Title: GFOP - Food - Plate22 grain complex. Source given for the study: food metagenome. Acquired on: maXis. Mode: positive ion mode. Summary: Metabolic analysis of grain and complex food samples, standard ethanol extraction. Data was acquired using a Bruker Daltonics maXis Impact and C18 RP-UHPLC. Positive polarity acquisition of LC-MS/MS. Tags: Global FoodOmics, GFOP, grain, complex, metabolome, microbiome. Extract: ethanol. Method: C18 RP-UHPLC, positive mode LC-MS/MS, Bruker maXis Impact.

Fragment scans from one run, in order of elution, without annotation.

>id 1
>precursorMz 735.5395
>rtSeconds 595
m/z & I(rel) % \\
99.081 & 6 \\
108.086 & 9 \\
115.077 & 7 \\
117.092 & 11 \\
157.122 & 5 \\
175.135 & 12 \\
184.074 & 100 \\
185.077 & 10 \\
233.175 & 6 \\
733.549 & 5 \\
END

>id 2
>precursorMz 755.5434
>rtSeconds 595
m/z & I(rel) % \\
184.074 & 100 \\
185.078 & 4 \\
361.276 & 6 \\
END

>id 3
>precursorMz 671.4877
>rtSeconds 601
m/z & I(rel) % \\
149.048 & 3 \\
225.046 & 5 \\
335.220 & 4 \\
337.278 & 3 \\
356.070 & 3 \\
357.064 & 3 \\
359.028 & 4 \\
360.030 & 9 \\
361.026 & 10 \\
391.250 & 3 \\
581.383 & 4 \\
668.460 & 3 \\
669.466 & 12 \\
671.489 & 100 \\
END

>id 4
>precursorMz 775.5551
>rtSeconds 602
m/z & I(rel) % \\
117.091 & 29 \\
157.128 & 11 \\
175.133 & 23 \\
184.074 & 100 \\
233.176 & 11 \\
331.211 & 13 \\
387.290 & 12 \\
389.249 & 19 \\
447.290 & 23 \\
505.341 & 29 \\
563.378 & 24 \\
621.420 & 16 \\
679.465 & 21 \\
680.470 & 12 \\
END

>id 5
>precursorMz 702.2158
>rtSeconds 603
m/z & I(rel) % \\
184.073 & 20 \\
223.064 & 38 \\
225.043 & 20 \\
281.050 & 16 \\
285.010 & 28 \\
299.063 & 49 \\
339.291 & 100 \\
340.292 & 27 \\
355.071 & 87 \\
356.071 & 34 \\
357.069 & 25 \\
359.028 & 37 \\
371.103 & 24 \\
429.089 & 16 \\
END

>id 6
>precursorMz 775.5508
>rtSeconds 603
m/z & I(rel) % \\
115.076 & 17 \\
117.092 & 24 \\
175.133 & 41 \\
184.074 & 100 \\
186.124 & 25 \\
233.176 & 25 \\
389.252 & 45 \\
447.291 & 56 \\
448.298 & 19 \\
505.337 & 46 \\
563.379 & 43 \\
621.417 & 34 \\
679.465 & 28 \\
737.508 & 26 \\
END

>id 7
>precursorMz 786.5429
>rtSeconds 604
m/z & I(rel) % \\
184.074 & 76 \\
185.077 & 4 \\
505.337 & 3 \\
784.587 & 4 \\
786.541 & 100 \\
END

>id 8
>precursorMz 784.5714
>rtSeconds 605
m/z & I(rel) % \\
184.074 & 100 \\
185.077 & 6 \\
782.576 & 6 \\
END

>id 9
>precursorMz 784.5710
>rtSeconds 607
m/z & I(rel) % \\
184.074 & 100 \\
185.077 & 6 \\
447.295 & 4 \\
END

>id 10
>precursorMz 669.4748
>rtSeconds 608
m/z & I(rel) % \\
333.209 & 7 \\
337.272 & 3 \\
375.257 & 3 \\
389.232 & 5 \\
575.504 & 3 \\
622.021 & 4 \\
623.424 & 4 \\
624.427 & 3 \\
669.471 & 100 \\
END

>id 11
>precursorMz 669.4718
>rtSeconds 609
m/z & I(rel) % \\
227.125 & 4 \\
277.219 & 3 \\
311.295 & 4 \\
333.206 & 12 \\
337.269 & 3 \\
389.225 & 4 \\
667.402 & 5 \\
667.452 & 5 \\
669.473 & 100 \\
END

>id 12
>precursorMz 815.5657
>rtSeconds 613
m/z & I(rel) % \\
117.090 & 3 \\
184.074 & 29 \\
185.080 & 2 \\
389.253 & 3 \\
447.292 & 4 \\
505.337 & 4 \\
563.375 & 2 \\
621.418 & 2 \\
627.536 & 3 \\
628.539 & 3 \\
679.468 & 3 \\
737.504 & 4 \\
812.617 & 2 \\
815.560 & 100 \\
END

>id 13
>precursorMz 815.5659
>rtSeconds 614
m/z & I(rel) % \\
117.093 & 2 \\
175.134 & 1 \\
184.073 & 9 \\
389.254 & 2 \\
447.293 & 2 \\
448.297 & 1 \\
505.337 & 3 \\
563.382 & 3 \\
621.419 & 3 \\
622.419 & 1 \\
627.538 & 1 \\
679.461 & 2 \\
737.507 & 1 \\
815.563 & 100 \\
END

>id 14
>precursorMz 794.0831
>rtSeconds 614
m/z & I(rel) % \\
87.045 & 13 \\
99.082 & 7 \\
108.087 & 22 \\
115.074 & 10 \\
117.091 & 32 \\
137.107 & 9 \\
157.124 & 14 \\
175.134 & 20 \\
184.073 & 100 \\
185.074 & 6 \\
233.174 & 17 \\
367.272 & 6 \\
790.582 & 4 \\
791.562 & 4 \\
END

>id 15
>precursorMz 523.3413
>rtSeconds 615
m/z & I(rel) % \\
381.327 & 5 \\
520.584 & 13 \\
521.574 & 5 \\
523.341 & 100 \\
END

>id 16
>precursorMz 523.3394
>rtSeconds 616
m/z & I(rel) % \\
381.334 & 5 \\
520.581 & 8 \\
523.341 & 100 \\
END

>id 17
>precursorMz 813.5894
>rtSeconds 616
m/z & I(rel) % \\
117.091 & 41 \\
175.134 & 24 \\
184.075 & 100 \\
186.126 & 21 \\
233.174 & 18 \\
389.252 & 40 \\
447.294 & 52 \\
505.334 & 51 \\
563.374 & 41 \\
621.422 & 40 \\
627.534 & 17 \\
679.464 & 49 \\
737.504 & 41 \\
795.553 & 21 \\
END

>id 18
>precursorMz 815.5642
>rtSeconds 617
m/z & I(rel) % \\
117.092 & 2 \\
175.134 & 1 \\
184.074 & 3 \\
186.123 & 2 \\
389.251 & 2 \\
447.294 & 3 \\
505.338 & 3 \\
563.377 & 3 \\
564.385 & 1 \\
621.418 & 3 \\
679.463 & 2 \\
737.504 & 2 \\
795.542 & 1 \\
815.563 & 100 \\
END

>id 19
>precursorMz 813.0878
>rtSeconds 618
m/z & I(rel) % \\
117.092 & 18 \\
157.112 & 14 \\
184.073 & 100 \\
186.123 & 21 \\
233.173 & 18 \\
389.252 & 31 \\
447.292 & 43 \\
505.333 & 25 \\
563.376 & 33 \\
564.384 & 14 \\
621.420 & 31 \\
627.532 & 13 \\
679.462 & 30 \\
737.502 & 25 \\
END

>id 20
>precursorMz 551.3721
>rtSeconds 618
m/z & I(rel) % \\
282.279 & 11 \\
447.297 & 6 \\
551.369 & 100 \\
END

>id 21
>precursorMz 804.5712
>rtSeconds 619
m/z & I(rel) % \\
117.092 & 80 \\
175.133 & 51 \\
184.075 & 29 \\
186.125 & 33 \\
233.176 & 29 \\
313.198 & 30 \\
389.252 & 76 \\
447.294 & 95 \\
505.337 & 100 \\
563.379 & 95 \\
621.419 & 81 \\
679.461 & 69 \\
737.501 & 56 \\
795.543 & 30 \\
END

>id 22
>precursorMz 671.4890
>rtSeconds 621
m/z & I(rel) % \\
317.208 & 10 \\
383.311 & 11 \\
418.272 & 13 \\
431.274 & 12 \\
583.397 & 100 \\
584.402 & 41 \\
653.478 & 24 \\
654.489 & 19 \\
669.475 & 31 \\
671.492 & 64 \\
END

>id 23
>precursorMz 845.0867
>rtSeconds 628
m/z & I(rel) % \\
117.093 & 2 \\
175.131 & 2 \\
186.126 & 2 \\
389.248 & 3 \\
447.293 & 3 \\
505.337 & 3 \\
563.381 & 3 \\
621.420 & 4 \\
622.426 & 2 \\
679.463 & 3 \\
737.504 & 2 \\
795.548 & 2 \\
843.574 & 3 \\
845.087 & 100 \\
END

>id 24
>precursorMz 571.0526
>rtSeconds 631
m/z & I(rel) % \\
315.198 & 3 \\
389.254 & 4 \\
438.279 & 4 \\
447.298 & 3 \\
505.341 & 3 \\
571.052 & 100 \\
END

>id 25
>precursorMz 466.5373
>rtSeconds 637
m/z & I(rel) % \\
165.090 & 10 \\
177.089 & 4 \\
205.124 & 4 \\
207.103 & 15 \\
247.136 & 9 \\
466.537 & 100 \\
END

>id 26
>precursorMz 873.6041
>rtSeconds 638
m/z & I(rel) % \\
117.092 & 2 \\
186.123 & 2 \\
389.247 & 2 \\
447.295 & 4 \\
505.334 & 4 \\
563.378 & 2 \\
601.522 & 2 \\
602.526 & 2 \\
621.421 & 3 \\
679.463 & 3 \\
737.508 & 4 \\
738.510 & 2 \\
795.546 & 2 \\
873.605 & 100 \\
END

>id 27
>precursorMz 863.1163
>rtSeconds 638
m/z & I(rel) % \\
117.091 & 76 \\
157.106 & 38 \\
157.121 & 48 \\
175.133 & 83 \\
186.125 & 51 \\
233.173 & 50 \\
389.251 & 87 \\
447.294 & 94 \\
505.336 & 87 \\
563.378 & 95 \\
621.419 & 85 \\
679.461 & 100 \\
737.501 & 60 \\
795.547 & 58 \\
END

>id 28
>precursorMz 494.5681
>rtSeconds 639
m/z & I(rel) % \\
85.102 & 1 \\
109.101 & 1 \\
187.037 & 18 \\
188.040 & 3 \\
205.047 & 2 \\
242.286 & 2 \\
270.314 & 1 \\
453.335 & 8 \\
454.337 & 3 \\
455.342 & 1 \\
492.552 & 2 \\
494.568 & 100 \\
END

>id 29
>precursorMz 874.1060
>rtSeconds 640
m/z & I(rel) % \\
117.091 & 2 \\
186.124 & 2 \\
389.250 & 3 \\
447.295 & 2 \\
505.337 & 3 \\
563.376 & 2 \\
601.520 & 1 \\
621.420 & 4 \\
622.426 & 1 \\
679.461 & 3 \\
737.507 & 3 \\
795.547 & 3 \\
872.595 & 2 \\
874.106 & 100 \\
END

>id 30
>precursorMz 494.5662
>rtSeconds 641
m/z & I(rel) % \\
187.037 & 20 \\
188.039 & 2 \\
242.283 & 2 \\
270.311 & 1 \\
334.807 & 1 \\
453.335 & 8 \\
454.335 & 2 \\
492.552 & 1 \\
494.567 & 100 \\
END

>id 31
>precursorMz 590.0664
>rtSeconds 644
m/z & I(rel) % \\
163.150 & 3 \\
261.224 & 5 \\
310.306 & 3 \\
313.272 & 7 \\
331.208 & 2 \\
335.259 & 4 \\
389.246 & 3 \\
447.298 & 4 \\
467.305 & 3 \\
467.811 & 2 \\
505.332 & 4 \\
563.374 & 4 \\
573.499 & 3 \\
590.067 & 100 \\
END

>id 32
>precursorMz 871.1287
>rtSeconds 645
m/z & I(rel) % \\
117.092 & 60 \\
157.103 & 60 \\
175.135 & 51 \\
186.123 & 48 \\
389.256 & 54 \\
447.293 & 89 \\
505.339 & 84 \\
563.377 & 79 \\
564.378 & 44 \\
601.518 & 66 \\
621.421 & 100 \\
679.458 & 100 \\
737.502 & 90 \\
795.542 & 58 \\
END

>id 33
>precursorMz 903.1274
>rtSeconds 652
m/z & I(rel) % \\
117.092 & 2 \\
175.133 & 2 \\
186.125 & 2 \\
389.254 & 3 \\
447.293 & 3 \\
505.335 & 3 \\
563.376 & 3 \\
621.420 & 3 \\
679.467 & 4 \\
737.506 & 3 \\
795.545 & 3 \\
853.593 & 2 \\
901.615 & 2 \\
903.128 & 100 \\
END

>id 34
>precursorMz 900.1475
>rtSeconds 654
m/z & I(rel) % \\
117.091 & 54 \\
157.122 & 45 \\
175.134 & 69 \\
186.124 & 48 \\
233.173 & 50 \\
389.255 & 54 \\
447.293 & 92 \\
505.336 & 81 \\
563.378 & 94 \\
621.418 & 100 \\
679.462 & 85 \\
737.506 & 85 \\
795.545 & 53 \\
853.589 & 46 \\
END

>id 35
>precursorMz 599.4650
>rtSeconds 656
m/z & I(rel) % \\
117.093 & 25 \\
175.133 & 20 \\
313.199 & 20 \\
317.208 & 64 \\
351.226 & 19 \\
380.248 & 29 \\
389.250 & 36 \\
409.267 & 42 \\
438.288 & 34 \\
447.296 & 46 \\
467.307 & 19 \\
505.338 & 27 \\
563.378 & 19 \\
599.467 & 100 \\
END

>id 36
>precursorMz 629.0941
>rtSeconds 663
m/z & I(rel) % \\
389.247 & 3 \\
408.761 & 3 \\
409.270 & 3 \\
409.772 & 4 \\
447.301 & 4 \\
505.332 & 5 \\
563.363 & 4 \\
621.415 & 4 \\
629.095 & 100 \\
END

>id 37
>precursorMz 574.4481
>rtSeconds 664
m/z & I(rel) % \\
165.090 & 12 \\
195.103 & 4 \\
207.102 & 100 \\
208.106 & 16 \\
249.112 & 17 \\
431.385 & 5 \\
432.392 & 6 \\
473.399 & 10 \\
571.508 & 6 \\
END

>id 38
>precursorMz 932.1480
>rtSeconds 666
m/z & I(rel) % \\
117.091 & 2 \\
186.124 & 2 \\
389.254 & 2 \\
447.291 & 3 \\
505.334 & 3 \\
563.375 & 3 \\
621.420 & 3 \\
679.464 & 4 \\
737.508 & 3 \\
738.504 & 1 \\
795.550 & 2 \\
853.589 & 2 \\
911.631 & 1 \\
932.148 & 100 \\
END

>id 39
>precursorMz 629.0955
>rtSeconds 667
m/z & I(rel) % \\
331.208 & 1 \\
351.228 & 2 \\
371.242 & 1 \\
380.250 & 2 \\
389.251 & 3 \\
409.266 & 2 \\
438.286 & 3 \\
447.294 & 3 \\
467.313 & 2 \\
496.833 & 1 \\
505.338 & 3 \\
563.375 & 2 \\
621.418 & 3 \\
629.096 & 100 \\
END

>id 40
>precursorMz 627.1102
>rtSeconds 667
m/z & I(rel) % \\
342.216 & 30 \\
380.243 & 34 \\
389.253 & 47 \\
409.265 & 50 \\
409.767 & 31 \\
438.283 & 36 \\
447.295 & 82 \\
467.303 & 42 \\
505.335 & 93 \\
525.348 & 56 \\
525.854 & 33 \\
563.378 & 55 \\
621.415 & 52 \\
624.039 & 100 \\
END

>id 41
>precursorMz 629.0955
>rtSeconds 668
m/z & I(rel) % \\
175.134 & 1 \\
313.206 & 1 \\
380.249 & 2 \\
389.251 & 3 \\
409.267 & 2 \\
438.288 & 2 \\
447.295 & 3 \\
467.312 & 3 \\
505.334 & 2 \\
525.351 & 2 \\
525.854 & 1 \\
563.377 & 1 \\
621.419 & 3 \\
629.095 & 100 \\
END

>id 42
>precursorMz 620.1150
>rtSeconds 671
m/z & I(rel) % \\
313.199 & 16 \\
380.246 & 18 \\
389.251 & 20 \\
393.969 & 26 \\
409.270 & 29 \\
438.291 & 22 \\
447.295 & 28 \\
467.310 & 18 \\
475.993 & 21 \\
477.988 & 39 \\
505.338 & 18 \\
540.007 & 100 \\
541.008 & 17 \\
558.016 & 33 \\
END

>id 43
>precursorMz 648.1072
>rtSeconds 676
m/z & I(rel) % \\
117.088 & 2 \\
264.269 & 12 \\
351.229 & 2 \\
380.243 & 3 \\
389.250 & 4 \\
409.268 & 4 \\
438.281 & 3 \\
467.312 & 3 \\
496.330 & 2 \\
505.341 & 3 \\
525.357 & 2 \\
563.375 & 3 \\
621.420 & 5 \\
648.108 & 100 \\
END

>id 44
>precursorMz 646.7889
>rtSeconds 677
m/z & I(rel) % \\
117.092 & 63 \\
264.268 & 100 \\
313.200 & 32 \\
380.247 & 30 \\
389.245 & 60 \\
409.264 & 49 \\
438.291 & 38 \\
438.788 & 42 \\
447.293 & 80 \\
496.341 & 41 \\
496.834 & 34 \\
505.332 & 58 \\
563.381 & 90 \\
621.421 & 71 \\
END

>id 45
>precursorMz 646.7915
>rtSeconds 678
m/z & I(rel) % \\
117.092 & 36 \\
264.269 & 46 \\
380.248 & 51 \\
389.247 & 47 \\
409.266 & 48 \\
438.290 & 53 \\
438.786 & 36 \\
447.295 & 100 \\
467.313 & 50 \\
496.327 & 30 \\
505.342 & 58 \\
506.335 & 28 \\
563.371 & 28 \\
621.426 & 51 \\
END

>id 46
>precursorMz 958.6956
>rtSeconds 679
m/z & I(rel) % \\
117.090 & 55 \\
175.134 & 62 \\
186.124 & 51 \\
233.176 & 44 \\
389.250 & 81 \\
447.297 & 69 \\
505.336 & 68 \\
563.378 & 68 \\
621.421 & 86 \\
679.464 & 87 \\
737.502 & 100 \\
795.549 & 85 \\
853.587 & 77 \\
911.633 & 50 \\
END

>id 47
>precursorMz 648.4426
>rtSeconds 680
m/z & I(rel) % \\
264.269 & 4 \\
380.247 & 1 \\
380.750 & 2 \\
389.255 & 2 \\
409.269 & 3 \\
438.290 & 2 \\
438.791 & 1 \\
447.293 & 3 \\
467.307 & 2 \\
496.332 & 2 \\
505.341 & 3 \\
563.377 & 2 \\
621.420 & 3 \\
648.443 & 100 \\
END

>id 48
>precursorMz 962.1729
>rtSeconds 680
m/z & I(rel) % \\
960.667 & 100 \\
962.173 & 21 \\
END

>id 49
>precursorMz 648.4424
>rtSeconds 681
m/z & I(rel) % \\
264.269 & 2 \\
380.247 & 3 \\
389.251 & 3 \\
409.271 & 3 \\
438.295 & 3 \\
447.294 & 3 \\
467.309 & 2 \\
467.810 & 2 \\
496.330 & 2 \\
505.339 & 2 \\
525.351 & 2 \\
563.377 & 3 \\
621.419 & 2 \\
648.443 & 100 \\
END

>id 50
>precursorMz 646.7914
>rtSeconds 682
m/z & I(rel) % \\
264.271 & 43 \\
313.201 & 38 \\
351.228 & 44 \\
380.245 & 48 \\
389.251 & 91 \\
409.266 & 57 \\
438.289 & 52 \\
447.293 & 100 \\
467.311 & 58 \\
467.808 & 42 \\
496.835 & 46 \\
505.335 & 67 \\
563.376 & 64 \\
621.420 & 66 \\
END

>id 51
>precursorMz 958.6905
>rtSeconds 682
m/z & I(rel) % \\
117.091 & 44 \\
175.133 & 43 \\
389.251 & 59 \\
447.296 & 54 \\
505.336 & 70 \\
563.381 & 57 \\
621.420 & 77 \\
679.462 & 100 \\
680.464 & 40 \\
737.503 & 82 \\
738.511 & 40 \\
795.547 & 76 \\
853.586 & 47 \\
911.627 & 44 \\
END

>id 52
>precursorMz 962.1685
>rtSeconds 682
m/z & I(rel) % \\
959.642 & 4 \\
960.147 & 5 \\
960.667 & 100 \\
962.173 & 21 \\
END

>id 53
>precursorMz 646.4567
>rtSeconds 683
m/z & I(rel) % \\
117.090 & 46 \\
264.270 & 55 \\
389.250 & 92 \\
409.268 & 84 \\
438.293 & 56 \\
447.294 & 100 \\
467.310 & 74 \\
467.817 & 48 \\
496.331 & 40 \\
496.837 & 41 \\
505.338 & 55 \\
563.378 & 69 \\
621.421 & 97 \\
622.415 & 48 \\
END

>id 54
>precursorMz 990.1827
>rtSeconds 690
m/z & I(rel) % \\
117.091 & 2 \\
389.249 & 2 \\
445.279 & 2 \\
447.295 & 2 \\
563.379 & 2 \\
621.419 & 2 \\
679.456 & 4 \\
680.458 & 2 \\
737.503 & 4 \\
795.541 & 2 \\
853.582 & 2 \\
911.635 & 2 \\
988.673 & 8 \\
990.189 & 100 \\
END

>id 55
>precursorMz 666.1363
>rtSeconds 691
m/z & I(rel) % \\
233.175 & 60 \\
389.248 & 59 \\
409.267 & 100 \\
409.764 & 63 \\
438.285 & 60 \\
447.291 & 86 \\
495.268 & 66 \\
496.334 & 71 \\
505.338 & 63 \\
525.854 & 70 \\
551.335 & 60 \\
563.384 & 59 \\
621.435 & 79 \\
663.455 & 76 \\
END

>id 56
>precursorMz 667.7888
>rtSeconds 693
m/z & I(rel) % \\
380.245 & 3 \\
389.251 & 3 \\
409.263 & 2 \\
438.288 & 3 \\
438.793 & 2 \\
447.296 & 3 \\
467.313 & 3 \\
467.812 & 2 \\
496.336 & 2 \\
496.830 & 2 \\
505.332 & 2 \\
563.378 & 2 \\
621.425 & 2 \\
667.790 & 100 \\
END

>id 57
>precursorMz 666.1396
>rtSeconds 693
m/z & I(rel) % \\
380.250 & 57 \\
389.250 & 60 \\
409.269 & 63 \\
438.289 & 74 \\
438.787 & 38 \\
447.295 & 100 \\
467.312 & 83 \\
496.326 & 67 \\
505.335 & 58 \\
551.327 & 37 \\
554.374 & 32 \\
563.374 & 55 \\
603.398 & 31 \\
621.417 & 74 \\
END

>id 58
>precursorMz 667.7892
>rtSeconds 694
m/z & I(rel) % \\
117.091 & 1 \\
157.104 & 1 \\
175.135 & 2 \\
380.246 & 2 \\
389.253 & 3 \\
409.266 & 3 \\
438.289 & 3 \\
447.291 & 3 \\
467.310 & 3 \\
496.329 & 2 \\
505.332 & 2 \\
563.382 & 3 \\
621.420 & 3 \\
667.790 & 100 \\
END

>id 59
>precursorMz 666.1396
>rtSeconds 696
m/z & I(rel) % \\
117.092 & 56 \\
175.131 & 49 \\
351.227 & 37 \\
380.245 & 45 \\
389.250 & 65 \\
409.264 & 72 \\
438.292 & 61 \\
447.293 & 100 \\
467.312 & 93 \\
496.827 & 45 \\
505.350 & 40 \\
525.345 & 51 \\
563.377 & 50 \\
621.426 & 61 \\
END

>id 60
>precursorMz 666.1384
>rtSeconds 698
m/z & I(rel) % \\
117.091 & 35 \\
351.227 & 42 \\
380.248 & 46 \\
389.252 & 70 \\
409.269 & 64 \\
438.288 & 65 \\
447.296 & 85 \\
467.306 & 62 \\
496.329 & 46 \\
505.335 & 68 \\
525.353 & 59 \\
563.380 & 100 \\
621.423 & 60 \\
622.420 & 37 \\
END

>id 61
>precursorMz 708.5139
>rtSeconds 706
m/z & I(rel) % \\
439.203 & 10 \\
495.269 & 76 \\
496.272 & 23 \\
551.330 & 85 \\
552.333 & 32 \\
553.338 & 6 \\
607.393 & 100 \\
608.398 & 48 \\
609.399 & 10 \\
663.456 & 83 \\
664.460 & 45 \\
665.467 & 7 \\
END

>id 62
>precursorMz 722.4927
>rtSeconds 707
m/z & I(rel) % \\
439.203 & 4 \\
495.268 & 25 \\
496.269 & 8 \\
551.331 & 27 \\
552.332 & 11 \\
607.393 & 28 \\
608.397 & 11 \\
663.455 & 19 \\
664.459 & 9 \\
685.438 & 100 \\
686.441 & 33 \\
END

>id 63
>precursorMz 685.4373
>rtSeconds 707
m/z & I(rel) % \\
685.437 & 100 \\
END

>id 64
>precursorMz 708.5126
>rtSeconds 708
m/z & I(rel) % \\
439.207 & 14 \\
495.268 & 76 \\
496.272 & 22 \\
497.271 & 4 \\
551.330 & 100 \\
552.333 & 35 \\
553.333 & 5 \\
607.393 & 98 \\
608.395 & 43 \\
609.404 & 12 \\
663.455 & 86 \\
664.459 & 48 \\
665.468 & 9 \\
END

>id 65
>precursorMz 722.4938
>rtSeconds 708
m/z & I(rel) % \\
495.268 & 26 \\
496.270 & 7 \\
551.330 & 27 \\
552.335 & 10 \\
607.392 & 27 \\
608.396 & 12 \\
663.455 & 21 \\
664.457 & 10 \\
685.438 & 100 \\
686.442 & 31 \\
END

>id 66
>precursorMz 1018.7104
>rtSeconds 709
m/z & I(rel) % \\
117.092 & 3 \\
175.132 & 4 \\
186.126 & 3 \\
447.294 & 3 \\
505.329 & 2 \\
621.415 & 2 \\
679.458 & 3 \\
737.503 & 4 \\
795.548 & 3 \\
853.584 & 3 \\
969.671 & 3 \\
1016.221 & 2 \\
1016.721 & 2 \\
1018.710 & 100 \\
END

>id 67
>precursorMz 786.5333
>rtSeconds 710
m/z & I(rel) % \\
123.090 & 22 \\
124.088 & 100 \\
125.083 & 31 \\
128.108 & 11 \\
184.076 & 5 \\
495.265 & 11 \\
496.273 & 4 \\
551.327 & 12 \\
552.333 & 9 \\
607.390 & 18 \\
608.395 & 13 \\
663.456 & 14 \\
664.450 & 12 \\
END

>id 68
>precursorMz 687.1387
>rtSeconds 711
m/z & I(rel) % \\
467.311 & 4 \\
685.439 & 77 \\
687.137 & 100 \\
END

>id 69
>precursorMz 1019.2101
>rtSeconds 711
m/z & I(rel) % \\
99.081 & 2 \\
389.253 & 2 \\
447.294 & 2 \\
505.338 & 2 \\
563.379 & 2 \\
621.421 & 3 \\
679.465 & 2 \\
737.507 & 3 \\
795.548 & 3 \\
796.543 & 2 \\
853.595 & 3 \\
911.630 & 2 \\
1017.682 & 9 \\
1019.211 & 100 \\
END

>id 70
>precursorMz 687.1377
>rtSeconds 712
m/z & I(rel) % \\
380.247 & 3 \\
389.254 & 2 \\
409.266 & 3 \\
438.290 & 3 \\
438.792 & 2 \\
447.293 & 2 \\
467.308 & 3 \\
505.340 & 1 \\
525.353 & 2 \\
563.377 & 1 \\
621.420 & 2 \\
679.460 & 2 \\
685.437 & 26 \\
687.138 & 100 \\
END

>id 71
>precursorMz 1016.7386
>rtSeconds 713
m/z & I(rel) % \\
117.090 & 42 \\
175.135 & 75 \\
389.253 & 64 \\
447.294 & 75 \\
505.330 & 54 \\
563.376 & 68 \\
621.417 & 88 \\
679.463 & 100 \\
680.464 & 43 \\
737.502 & 86 \\
795.552 & 80 \\
796.545 & 41 \\
853.590 & 60 \\
911.622 & 49 \\
END

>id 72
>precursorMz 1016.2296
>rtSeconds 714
m/z & I(rel) % \\
117.092 & 77 \\
157.122 & 61 \\
175.133 & 53 \\
186.123 & 51 \\
389.253 & 43 \\
447.294 & 58 \\
505.340 & 65 \\
563.379 & 60 \\
621.416 & 93 \\
679.460 & 83 \\
737.503 & 72 \\
795.543 & 100 \\
853.596 & 69 \\
911.632 & 51 \\
END

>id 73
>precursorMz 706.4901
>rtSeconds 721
m/z & I(rel) % \\
409.267 & 5 \\
467.302 & 6 \\
607.394 & 6 \\
641.516 & 41 \\
642.516 & 15 \\
663.462 & 8 \\
686.794 & 11 \\
687.129 & 8 \\
687.481 & 5 \\
706.483 & 100 \\
END

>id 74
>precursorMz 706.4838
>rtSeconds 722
m/z & I(rel) % \\
389.262 & 3 \\
409.270 & 4 \\
438.291 & 4 \\
438.794 & 2 \\
467.315 & 4 \\
551.332 & 2 \\
563.375 & 4 \\
607.401 & 3 \\
641.517 & 21 \\
642.518 & 3 \\
643.520 & 3 \\
663.455 & 3 \\
687.147 & 2 \\
706.486 & 100 \\
END

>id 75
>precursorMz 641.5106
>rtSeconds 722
m/z & I(rel) % \\
283.256 & 6 \\
641.513 & 100 \\
END

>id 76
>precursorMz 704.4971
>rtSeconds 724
m/z & I(rel) % \\
438.287 & 66 \\
438.787 & 75 \\
447.291 & 100 \\
467.306 & 71 \\
525.345 & 70 \\
607.389 & 58 \\
641.485 & 88 \\
641.520 & 90 \\
679.450 & 73 \\
690.477 & 75 \\
END

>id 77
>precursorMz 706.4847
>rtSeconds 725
m/z & I(rel) % \\
157.104 & 2 \\
380.246 & 2 \\
389.250 & 2 \\
409.266 & 4 \\
438.786 & 2 \\
447.290 & 3 \\
467.306 & 4 \\
505.337 & 2 \\
525.850 & 2 \\
563.382 & 2 \\
621.420 & 2 \\
641.512 & 4 \\
679.463 & 2 \\
706.485 & 100 \\
END

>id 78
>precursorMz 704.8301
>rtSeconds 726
m/z & I(rel) % \\
175.132 & 41 \\
351.228 & 41 \\
380.244 & 45 \\
389.254 & 41 \\
409.271 & 68 \\
409.767 & 75 \\
448.299 & 43 \\
467.309 & 100 \\
496.325 & 46 \\
554.373 & 50 \\
563.381 & 47 \\
641.514 & 58 \\
679.456 & 70 \\
680.474 & 41 \\
END

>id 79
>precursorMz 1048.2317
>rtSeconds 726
m/z & I(rel) % \\
157.123 & 3 \\
175.134 & 2 \\
447.294 & 2 \\
563.375 & 2 \\
679.458 & 3 \\
680.457 & 2 \\
738.516 & 3 \\
795.549 & 3 \\
853.592 & 4 \\
911.625 & 2 \\
969.681 & 2 \\
1045.258 & 2 \\
1046.699 & 14 \\
1048.231 & 100 \\
END

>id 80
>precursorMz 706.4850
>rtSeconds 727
m/z & I(rel) % \\
380.248 & 3 \\
409.269 & 2 \\
438.287 & 2 \\
447.294 & 3 \\
467.310 & 3 \\
496.335 & 3 \\
496.832 & 2 \\
505.336 & 2 \\
525.351 & 2 \\
525.853 & 2 \\
563.378 & 2 \\
641.513 & 5 \\
679.463 & 2 \\
706.485 & 100 \\
END

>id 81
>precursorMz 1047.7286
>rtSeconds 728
m/z & I(rel) % \\
117.091 & 2 \\
157.106 & 2 \\
157.125 & 2 \\
175.131 & 2 \\
447.298 & 2 \\
563.370 & 2 \\
621.420 & 3 \\
679.464 & 4 \\
737.505 & 3 \\
795.550 & 3 \\
796.552 & 2 \\
853.580 & 2 \\
1045.761 & 3 \\
1047.727 & 100 \\
END

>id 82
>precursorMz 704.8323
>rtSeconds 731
m/z & I(rel) % \\
380.245 & 67 \\
389.252 & 82 \\
409.270 & 94 \\
438.289 & 100 \\
438.792 & 49 \\
447.295 & 77 \\
467.304 & 76 \\
467.813 & 77 \\
496.327 & 84 \\
505.340 & 96 \\
525.350 & 50 \\
563.375 & 52 \\
621.421 & 82 \\
679.462 & 71 \\
END

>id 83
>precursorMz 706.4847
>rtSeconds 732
m/z & I(rel) % \\
175.133 & 1 \\
389.251 & 2 \\
409.267 & 2 \\
409.771 & 1 \\
438.288 & 3 \\
438.787 & 1 \\
447.294 & 2 \\
467.311 & 3 \\
496.330 & 3 \\
505.336 & 1 \\
563.380 & 2 \\
621.422 & 1 \\
679.462 & 2 \\
706.485 & 100 \\
END

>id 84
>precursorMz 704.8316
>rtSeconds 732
m/z & I(rel) % \\
380.247 & 68 \\
389.255 & 75 \\
409.269 & 86 \\
438.290 & 74 \\
438.790 & 65 \\
447.291 & 72 \\
467.311 & 100 \\
496.337 & 63 \\
496.830 & 58 \\
505.333 & 67 \\
554.367 & 61 \\
563.379 & 55 \\
621.421 & 72 \\
679.462 & 90 \\
END

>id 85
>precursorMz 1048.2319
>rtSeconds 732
m/z & I(rel) % \\
186.125 & 1 \\
447.291 & 2 \\
563.379 & 2 \\
621.419 & 2 \\
679.451 & 2 \\
737.505 & 2 \\
795.540 & 2 \\
796.545 & 1 \\
853.589 & 2 \\
911.623 & 2 \\
912.646 & 2 \\
969.668 & 2 \\
1046.718 & 2 \\
1048.232 & 100 \\
END

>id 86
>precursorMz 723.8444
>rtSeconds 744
m/z & I(rel) % \\
409.268 & 27 \\
438.284 & 60 \\
467.300 & 53 \\
467.814 & 35 \\
496.336 & 47 \\
551.333 & 34 \\
554.876 & 37 \\
563.377 & 25 \\
664.463 & 27 \\
685.441 & 100 \\
686.436 & 32 \\
706.148 & 26 \\
721.478 & 48 \\
721.585 & 24 \\
END

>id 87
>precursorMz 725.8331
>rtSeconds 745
m/z & I(rel) % \\
380.243 & 2 \\
389.254 & 2 \\
409.272 & 2 \\
438.292 & 3 \\
438.789 & 2 \\
447.300 & 3 \\
467.309 & 2 \\
467.820 & 2 \\
554.372 & 2 \\
621.421 & 2 \\
679.457 & 3 \\
685.434 & 2 \\
686.442 & 2 \\
725.831 & 100 \\
END

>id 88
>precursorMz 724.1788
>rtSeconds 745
m/z & I(rel) % \\
380.244 & 54 \\
409.268 & 40 \\
410.269 & 42 \\
438.291 & 34 \\
467.312 & 100 \\
467.813 & 44 \\
495.263 & 35 \\
496.332 & 40 \\
496.834 & 69 \\
505.332 & 51 \\
525.354 & 44 \\
525.849 & 42 \\
685.428 & 63 \\
686.439 & 57 \\
END

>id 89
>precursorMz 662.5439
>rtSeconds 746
m/z & I(rel) % \\
383.317 & 56 \\
384.319 & 22 \\
405.298 & 20 \\
495.273 & 17 \\
551.506 & 45 \\
573.488 & 20 \\
662.540 & 100 \\
END

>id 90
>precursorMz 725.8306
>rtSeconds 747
m/z & I(rel) % \\
157.105 & 2 \\
351.229 & 2 \\
380.247 & 2 \\
389.252 & 2 \\
409.265 & 1 \\
438.285 & 3 \\
447.293 & 2 \\
467.313 & 2 \\
496.339 & 2 \\
505.333 & 2 \\
621.418 & 2 \\
679.464 & 2 \\
685.435 & 3 \\
725.831 & 100 \\
END

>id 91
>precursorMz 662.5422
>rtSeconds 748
m/z & I(rel) % \\
109.100 & 11 \\
383.311 & 48 \\
384.318 & 13 \\
405.297 & 21 \\
495.269 & 15 \\
551.500 & 34 \\
552.504 & 13 \\
573.483 & 13 \\
662.542 & 100 \\
END
